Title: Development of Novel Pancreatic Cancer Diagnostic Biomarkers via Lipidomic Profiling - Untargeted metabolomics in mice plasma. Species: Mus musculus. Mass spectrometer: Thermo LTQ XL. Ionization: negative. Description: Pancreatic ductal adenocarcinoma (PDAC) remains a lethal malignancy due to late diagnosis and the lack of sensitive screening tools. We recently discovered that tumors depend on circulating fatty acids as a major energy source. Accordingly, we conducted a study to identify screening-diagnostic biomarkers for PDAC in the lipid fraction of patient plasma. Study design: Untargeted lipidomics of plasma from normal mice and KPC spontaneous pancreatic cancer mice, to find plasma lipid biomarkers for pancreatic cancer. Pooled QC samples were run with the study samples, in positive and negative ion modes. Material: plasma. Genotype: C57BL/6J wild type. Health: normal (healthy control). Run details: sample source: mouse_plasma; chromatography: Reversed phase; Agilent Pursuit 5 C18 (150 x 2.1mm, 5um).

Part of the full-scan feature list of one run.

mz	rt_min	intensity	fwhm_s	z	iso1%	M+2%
526.348	4.38	1.1e5	3	-	-	-
493.332	4.38	9.2e4	2	-	-	-
327.231	4.40	1.6e6	4	1	22	-
395.217	4.40	1.1e5	3	-	-	-
745.604	4.42	2.0e5	6	1	47	-
569.362	4.42	1.8e5	4	-	-	-
191.027	4.43	6.3e5	4	-	-	-
669.574	4.43	2.9e5	9	1	40	-
659.545	4.45	1.9e5	5	-	-	-
303.231	4.46	8.2e5	3	1	20	-
349.260	4.48	9.2e5	3	-	-	-
351.258	4.48	2.8e5	3	-	-	-
347.250	4.50	1.8e6	4	1	23	-
313.272	4.50	3.2e5	14	-	-	-
341.304	4.50	3.0e5	13	-	-	-
363.245	4.52	1.6e6	4	1	23	-
299.257	4.52	9.7e5	4	-	-	-
327.288	4.52	3.0e5	15	-	-	-
279.231	4.53	9.3e5	4	-	-	-
389.206	4.53	2.6e5	4	-	-	-
311.257	4.53	2.1e5	3	-	-	-
461.281	4.54	7.0e5	4	1	26	-
363.210	4.54	3.9e5	4	-	-	-
405.291	4.54	3.2e5	3	-	-	-
326.268	4.55	6.0e5	4	-	-	-
282.242	4.55	3.1e5	4	-	-	-
283.262	4.55	1.9e5	3	-	-	-
480.306	4.56	1.4e6	4	1	23	-
374.249	4.56	1.7e5	7	-	-	-
568.358	4.57	1.2e6	8	1	31	-
508.337	4.57	8.4e4	3	-	-	-
205.043	4.58	2.1e5	4	-	-	-
389.260	4.58	1.9e5	2	-	-	-
558.329	4.58	9.0e4	3	-	-	-
172.966	4.59	1.6e5	6	-	-	-
330.245	4.64	6.8e5	3	1	18	-
465.258	4.64	2.0e5	3	-	-	-
168.988	4.64	1.1e5	9	-	-	-
361.266	4.65	1.1e5	2	-	-	-
377.260	4.65	9.6e4	3	-	-	-
